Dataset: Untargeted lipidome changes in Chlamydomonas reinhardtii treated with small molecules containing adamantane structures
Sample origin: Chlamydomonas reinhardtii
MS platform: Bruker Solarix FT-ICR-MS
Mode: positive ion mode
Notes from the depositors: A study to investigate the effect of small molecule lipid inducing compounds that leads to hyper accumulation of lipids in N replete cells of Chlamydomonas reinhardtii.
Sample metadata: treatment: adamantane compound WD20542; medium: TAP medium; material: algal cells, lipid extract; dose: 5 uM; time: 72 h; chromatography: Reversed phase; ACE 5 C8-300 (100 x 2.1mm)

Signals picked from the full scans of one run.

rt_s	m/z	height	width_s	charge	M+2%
1287	755.391	2.3e6	10	1	-
1288	1932.296	5.0e6	3	-	-
1288	769.354	3.4e6	15	1	-
1288	399.260	2.6e6	21	1	-
1288	769.455	5.6e6	15	1	-
1289	782.549	2.6e6	18	-	-
1290	790.530	2.0e6	21	-	-
1290	1936.419	5.4e6	3	-	-
1292	1940.590	4.4e6	10	-	-
1292	798.507	3.5e6	5	-	-
1292	782.533	7.7e6	7	-	-
1294	781.524	4.7e6	2	-	-
1294	645.499	2.5e6	4	-	-
1294	1676.914	2.7e6	3	-	-
1296	766.555	2.8e6	15	-	-
1297	738.446	3.0e6	10	-	-
1298	928.310	5.3e6	5	1	21
1298	933.462	2.0e6	5	1	-
1298	645.403	1.9e6	5	-	-
1298	738.393	1.9e6	11	1	-
1299	931.519	3.4e6	7	1	52
1299	1923.915	2.9e6	7	-	-
1299	1840.794	2.4e6	4	-	-
1300	764.553	8.3e6	7	-	-
1300	762.536	2.1e6	22	-	-
1300	762.447	1.8e6	7	-	-
1300	1838.804	3.9e6	5	-	-
1300	464.335	3.4e6	11	2	-
1300	738.467	2.8e6	4	1	-
1301	309.514	3.5e6	11	3	-
1301	1838.401	2.8e6	8	1	70
1302	738.498	3.8e6	9	1	-
1302	931.481	3.3e6	11	-	-
1302	1678.025	6.6e6	11	1	-
1302	309.529	3.9e6	9	3	-
1302	1484.943	3.1e6	10	1	38
1302	1923.943	2.7e6	11	-	-
1302	2131.222	1.8e6	8	1	-
1303	769.470	3.9e6	17	1	-
1303	769.441	3.6e6	25	-	-
1303	837.529	1.8e6	12	2	-
1304	928.347	8.0e6	11	1	23
1304	382.289	4.6e6	6	-	-
1304	633.475	2.7e6	13	1	-
1304	309.522	2.1e6	9	3	-
1304	2048.706	2.0e6	5	1	-
1304	254.825	1.9e6	4	-	-
1304	382.215	1.8e6	6	-	-
1304	765.350	7.4e6	3	1	-
1304	1516.827	6.3e6	9	-	-
1304	769.406	3.6e6	10	1	-
1304	805.539	3.2e6	13	1	-
1304	837.398	3.2e6	11	2	-
1304	2049.215	2.4e6	7	1	-
1304	1675.286	2.4e6	5	-	-
1304	651.507	2.1e6	17	-	-
1304	1510.300	2.1e6	3	-	-
1304	1484.843	2.0e6	6	1	-
1304	924.398	2.0e6	11	-	-
1304	1510.186	1.8e6	3	-	-
1305	1676.738	4.6e6	5	1	-
1305	1940.611	4.5e6	11	-	-
1305	805.508	3.8e6	11	1	-
1305	923.452	3.3e6	10	1	-
1305	1515.463	1.9e6	13	1	54
1306	1516.922	6.7e6	12	1	-
1306	1932.265	4.9e6	5	-	-
1306	191.126	4.9e6	5	-	-
1306	923.491	3.8e6	11	1	-
1306	1865.075	2.0e6	9	1	60
1306	755.983	7.4e6	11	1	-
1306	1515.821	6.6e6	9	-	-
1306	1932.242	5.0e6	11	-	-
1306	1928.085	4.4e6	11	-	-
1306	1517.830	3.5e6	9	-	-
1306	923.394	2.5e6	13	-	-
1306	954.343	2.3e6	12	1	-
1306	805.412	2.3e6	11	1	-
1306	2340.873	2.0e6	6	1	-
1307	1512.189	6.2e6	8	-	-
1307	755.570	3.5e6	5	-	-
1307	805.465	3.3e6	11	-	-
1307	756.485	3.3e6	12	-	-
1307	1923.967	2.7e6	5	-	-
1307	477.278	2.4e6	12	2	-
1307	1448.870	2.4e6	10	-	-
1307	772.511	2.2e6	25	-	-
1307	191.377	2.2e6	11	-	-
1307	600.451	2.0e6	13	1	-
1308	254.839	6.6e6	9	3	-
1308	191.126	5.1e6	7	-	-
1308	191.130	5.1e6	9	-	-
1308	1940.635	4.5e6	5	-	-
1308	477.259	4.4e6	13	2	-
1308	585.375	3.4e6	16	1	-
1308	1432.986	2.2e6	6	1	-
1308	254.825	2.0e6	7	3	-
1308	2340.408	1.9e6	8	-	-
1308	600.438	1.8e6	11	-	-
1308	925.493	1.8e6	13	-	-
1308	382.263	8.3e6	10	-	-
1308	254.847	7.2e6	9	-	-
1308	1700.808	3.0e6	6	1	65
1309	1515.914	7.4e6	13	-	-
1309	1701.032	7.2e6	13	1	60
1309	254.842	7.1e6	9	3	-
1309	1513.527	6.7e6	12	3	-
1309	1448.978	4.8e6	12	1	42
1309	755.443	3.6e6	7	2	-
1309	790.502	3.3e6	17	1	-
1309	191.135	2.7e6	7	-	-
1309	1700.459	2.6e6	11	1	60
1309	1536.973	2.4e6	14	1	48
1309	783.495	2.3e6	7	-	-
1309	191.137	2.2e6	7	-	-
1309	770.450	2.0e6	13	-	-
1309	1514.530	2.0e6	11	-	-
1309	191.380	1.9e6	8	-	-
1309	255.171	1.8e6	12	-	-
1310	755.481	8.0e6	11	-	-
1310	382.278	7.5e6	11	2	-
1310	2259.264	7.2e6	8	-	-
1310	2257.289	6.5e6	7	-	-
1310	1700.916	6.0e6	10	1	57
1310	755.609	5.3e6	9	2	-
1310	503.768	2.7e6	9	3	-
1310	254.859	1.8e6	15	-	-
1310	764.666	2.8e6	9	-	-
1310	1537.895	2.6e6	9	1	-
1311	1514.881	6.4e6	11	-	-
1311	790.450	2.7e6	17	-	-
1311	667.456	2.4e6	12	1	-
1311	1449.870	2.1e6	12	-	-
1311	633.454	1.9e6	21	-	-
1311	772.488	1.8e6	16	1	-
1312	1928.136	4.7e6	6	-	-
1312	633.496	4.6e6	15	1	-
1312	382.289	4.5e6	6	2	-
1312	772.556	2.0e6	19	1	-
1312	254.867	1.9e6	13	3	-
1312	782.493	3.8e6	26	-	-
1312	633.478	3.5e6	3	1	-
1312	667.499	3.2e6	17	-	-
1314	772.533	2.2e6	13	1	-
1314	586.413	1.9e6	18	-	-
1314	748.558	1.8e6	13	1	-
1314	768.513	1.8e6	19	-	-
1314	903.477	3.5e6	6	1	-
1314	1580.715	3.1e6	9	1	60
1314	1580.475	2.6e6	8	1	61
1314	645.611	2.2e6	8	-	-
1314	746.542	2.1e6	7	1	-
1315	783.491	2.0e6	15	-	-
1316	782.440	3.0e6	25	1	-
1316	417.247	2.2e6	7	2	-
1316	417.233	5.9e6	9	2	-
1316	1936.451	5.7e6	28	-	-
1316	782.524	4.0e6	9	-	-
1316	903.534	3.6e6	24	1	-
1316	1581.841	3.5e6	5	-	-
1316	783.549	2.7e6	15	-	-
1316	834.335	2.3e6	8	1	-
1316	391.256	2.3e6	7	2	-
1316	792.577	2.1e6	7	1	-
1317	836.500	3.3e6	6	-	-
1317	785.553	2.6e6	6	-	-
1317	417.255	1.9e6	8	-	-
1318	746.487	1.9e6	11	-	-
1318	748.503	2.5e6	21	1	-
1319	784.543	4.4e6	6	-	-
1319	905.513	1.8e6	6	-	-
1320	1944.858	2.9e6	28	-	-
1320	792.511	1.8e6	19	1	-
1322	1923.977	2.9e6	28	-	-
1322	785.553	3.7e6	4	-	-
1322	774.531	2.4e6	11	1	-
1322	929.537	2.3e6	5	-	-
1323	798.507	3.1e6	9	-	-
1324	800.523	2.0e6	7	-	-
1324	646.164	2.1e6	4	-	-
1324	824.585	1.8e6	20	-	-
1325	730.528	2.0e6	13	1	-
1326	730.506	3.3e6	11	-	-
1326	646.119	2.0e6	5	-	-
1326	1932.281	5.0e6	23	-	-
1326	792.547	2.4e6	13	-	-
1326	783.525	2.3e6	8	-	-
1327	764.530	7.9e6	19	-	-
1327	645.594	2.6e6	3	-	-
1327	587.439	2.3e6	11	-	-
1327	646.061	2.0e6	5	-	-
1327	790.527	2.0e6	10	1	-
1327	645.130	1.9e6	4	-	-
1328	1514.543	3.0e6	9	1	50
1328	587.424	2.7e6	11	-	-
1328	1514.913	6.3e6	9	1	53
1328	765.523	3.6e6	27	-	-
1328	792.563	2.6e6	7	-	-
1328	903.495	2.3e6	4	-	-
1329	928.532	4.6e6	6	-	-
1329	798.490	3.7e6	7	1	-
1329	784.538	2.9e6	5	-	-
1329	383.255	2.6e6	13	2	-
1330	798.534	6.5e6	17	1	-
1330	798.445	3.9e6	23	1	-
1330	399.260	1.9e6	20	2	-
1331	800.550	4.5e6	23	-	-
1332	1508.943	2.7e6	9	-	-
1332	765.534	3.4e6	19	-	-
1333	1509.869	2.1e6	3	-	-
1334	1940.645	4.7e6	28	-	-
1334	761.439	1.9e6	10	-	-
1334	760.475	4.9e6	9	1	-
1334	801.554	2.3e6	27	-	-
1335	792.565	3.2e6	7	-	-
1335	760.383	2.8e6	12	1	-
1335	571.444	2.4e6	11	-	-
1335	800.460	2.3e6	25	1	-
1335	645.249	1.8e6	3	-	-
1336	790.556	2.6e6	42	-	-
1336	768.562	5.4e6	18	1	-
1336	760.452	4.2e6	13	1	-
1337	571.430	2.7e6	11	-	-
1338	792.522	3.4e6	12	1	-
1338	956.568	1.8e6	9	-	-
1338	793.570	2.1e6	12	-	-
1339	1673.905	2.1e6	6	1	-
1340	790.500	1.8e6	12	1	-
1340	930.329	4.9e6	3	1	-
1341	887.422	2.5e6	3	-	-
1341	798.565	2.3e6	9	-	-
1342	784.508	2.1e6	19	-	-
1342	769.526	2.8e6	9	-	-
1342	746.503	2.1e6	5	-	-
1343	465.342	3.3e6	11	-	-
1344	768.555	8.1e6	5	-	-
1344	1936.424	5.6e6	29	-	-
1344	800.582	3.0e6	9	1	-
1344	887.436	2.1e6	5	-	-
1344	764.527	5.6e6	18	-	-
1344	764.499	5.0e6	21	1	-
1344	310.186	4.2e6	11	3	-
1344	1673.005	2.9e6	19	-	-
1344	310.194	2.4e6	9	3	-
1344	232.644	2.1e6	11	-	-
1345	764.552	6.9e6	15	1	-
1345	310.201	4.8e6	9	3	-
1345	465.325	4.3e6	9	2	-
1345	1842.430	3.0e6	9	1	68
1345	887.471	2.8e6	8	1	-
1346	1940.618	4.6e6	37	-	-
1346	746.516	4.5e6	13	1	-
1346	1928.091	4.3e6	35	-	-
1346	232.648	2.3e6	8	-	-
1346	810.489	2.1e6	15	1	-
1346	784.574	4.6e6	16	-	-
1346	1846.091	3.2e6	9	-	-
1346	911.354	3.1e6	13	1	-
1346	1842.757	2.7e6	4	3	-
1346	935.531	2.7e6	17	-	-
1346	958.571	2.2e6	2	-	-
1346	832.516	1.9e6	8	-	-
1347	1820.000	4.1e6	12	1	104
1347	454.725	3.2e6	10	2	-
1347	1705.048	2.9e6	12	1	54
1347	1820.799	2.8e6	8	1	-
1347	1844.777	2.3e6	5	-	-
1348	792.510	5.1e6	17	1	-
1348	478.267	3.9e6	11	2	-
1348	478.286	2.0e6	10	2	-
1348	746.432	1.9e6	18	1	-
1348	1869.099	1.9e6	9	1	64
1348	956.426	8.0e6	11	1	21
1348	746.540	5.8e6	13	1	-
1348	905.511	3.7e6	11	-	-
1348	645.948	2.8e6	4	-	-
1348	746.490	2.5e6	12	1	-
1348	1103.521	2.4e6	19	1	-
1348	784.457	2.2e6	19	-	-
1348	646.413	2.1e6	5	-	-
1349	830.423	5.9e6	17	1	17
1349	831.513	5.6e6	11	-	-
1349	1674.010	3.3e6	17	1	85
1349	1678.492	2.5e6	15	1	72
1349	956.361	1.8e6	10	1	-
1350	903.380	7.4e6	17	1	23
1350	792.539	6.5e6	12	1	-
1350	1678.915	5.6e6	11	-	-
1350	451.738	3.0e6	17	2	-
1350	810.518	3.0e6	15	-	-
1350	633.479	2.8e6	15	1	-
1350	1678.782	2.8e6	11	1	-
1350	830.477	7.0e6	11	1	-
1350	792.462	4.4e6	20	1	-
1350	792.420	2.9e6	14	1	-
1350	415.252	2.6e6	15	2	-
1351	792.579	5.2e6	31	1	-
1351	836.489	5.1e6	13	1	-
1351	1681.936	2.1e6	5	-	-
1352	633.497	3.6e6	13	1	-
1352	1579.006	2.5e6	12	1	55
1352	836.529	8.0e6	13	-	-
1352	1674.896	1.9e6	7	-	-
1353	836.455	4.1e6	10	1	-
1353	836.398	3.7e6	12	1	-
1353	769.562	3.5e6	20	-	-
1353	1817.953	2.8e6	9	-	-
1353	1584.980	2.5e6	10	-	-
1353	255.512	2.0e6	10	-	-
1353	1194.769	5.6e6	13	1	36
1353	730.544	4.3e6	15	1	-
1354	837.533	3.9e6	13	-	-
1354	771.486	2.6e6	16	1	-
1354	807.480	2.3e6	13	1	-
1355	1514.797	5.4e6	4	1	54
1355	383.254	4.8e6	10	2	-
1355	807.552	3.8e6	13	1	-
1355	255.503	3.0e6	11	3	-
1355	771.463	2.7e6	12	-	-
1355	587.443	2.5e6	14	-	-
1355	1585.988	2.4e6	10	1	-
1355	793.514	2.2e6	12	-	-
1355	1194.703	1.9e6	9	-	-
1355	771.440	1.8e6	10	-	-
1355	383.260	8.4e6	13	2	-
1355	1656.820	6.8e6	10	1	57
1355	768.563	6.3e6	9	-	-
1355	1514.542	5.4e6	10	1	57
1355	748.507	4.8e6	21	-	-
1355	1519.937	3.3e6	12	1	47
1355	807.427	1.9e6	13	1	-
1356	1655.684	2.8e6	7	1	100
1356	587.457	2.5e6	13	1	-
1356	587.427	1.8e6	14	-	-
1357	748.532	7.1e6	20	1	-
1357	1517.903	3.8e6	10	-	-
1357	1655.413	3.2e6	11	1	79
1357	995.578	2.3e6	16	-	-
1357	1655.817	5.7e6	9	-	-
1357	781.502	3.6e6	11	-	-
1357	807.526	3.5e6	6	1	25
1357	780.453	2.6e6	11	-	-
1357	1519.843	2.3e6	9	-	-
1357	453.777	1.8e6	13	2	-
1358	768.468	7.8e6	21	-	-
1358	726.512	6.9e6	19	1	17
1358	1528.975	4.9e6	9	1	49
1358	774.548	2.7e6	10	1	-
1358	1669.670	1.9e6	6	1	103
1359	1944.830	2.9e6	39	-	-
1359	646.042	2.5e6	6	-	-
1359	955.414	1.8e6	17	-	-
1359	774.569	3.8e6	18	-	-
1359	763.496	3.4e6	11	-	-
1359	763.472	3.1e6	11	-	-
1359	591.489	2.2e6	11	1	-
1359	1102.512	2.1e6	39	-	-
1359	726.412	1.9e6	20	1	-
1360	903.505	5.0e6	25	-	-
1360	780.402	3.1e6	9	1	-
1360	955.512	3.0e6	19	-	-
1360	794.593	2.9e6	29	1	-
1360	1669.398	2.2e6	11	1	92
1360	730.516	2.1e6	15	-	-
1360	967.546	2.0e6	29	-	-
1360	591.460	2.0e6	11	1	-
1361	780.519	5.8e6	10	1	-
1361	591.476	2.0e6	13	-	-
1361	1923.950	2.8e6	36	-	-
1361	726.459	2.0e6	17	1	-
1361	763.381	1.8e6	11	-	-
1362	780.486	4.8e6	3	-	-
1362	792.547	3.9e6	13	1	-
1363	726.484	3.9e6	11	1	-
1363	774.532	3.5e6	10	-	-
1363	390.237	1.8e6	8	-	-
1363	646.024	3.0e6	5	-	-
1363	926.507	2.6e6	16	-	-
1363	774.455	2.0e6	19	1	-
1363	923.485	1.9e6	18	-	-
1364	775.574	2.1e6	19	-	-
1364	646.074	2.0e6	3	-	-
1365	925.503	3.8e6	17	-	-
1365	925.413	2.7e6	15	1	35
1367	776.548	2.0e6	22	-	-
1367	454.752	2.8e6	37	-	-
1368	941.522	5.4e6	22	1	-
1369	384.250	7.5e6	13	2	-
1369	939.350	6.2e6	22	-	-
1369	1932.248	5.0e6	29	-	-
1369	1519.893	2.3e6	7	-	-
1369	589.444	2.2e6	13	1	-
1369	1658.433	2.1e6	11	1	-
1369	907.282	7.6e6	33	-	-
1369	1519.012	4.4e6	11	1	46
1369	384.269	3.4e6	25	2	-
1369	809.569	1.9e6	13	-	-
1369	454.285	1.9e6	26	-	-
1370	1816.679	3.3e6	5	-	-
1371	940.353	4.7e6	21	1	-
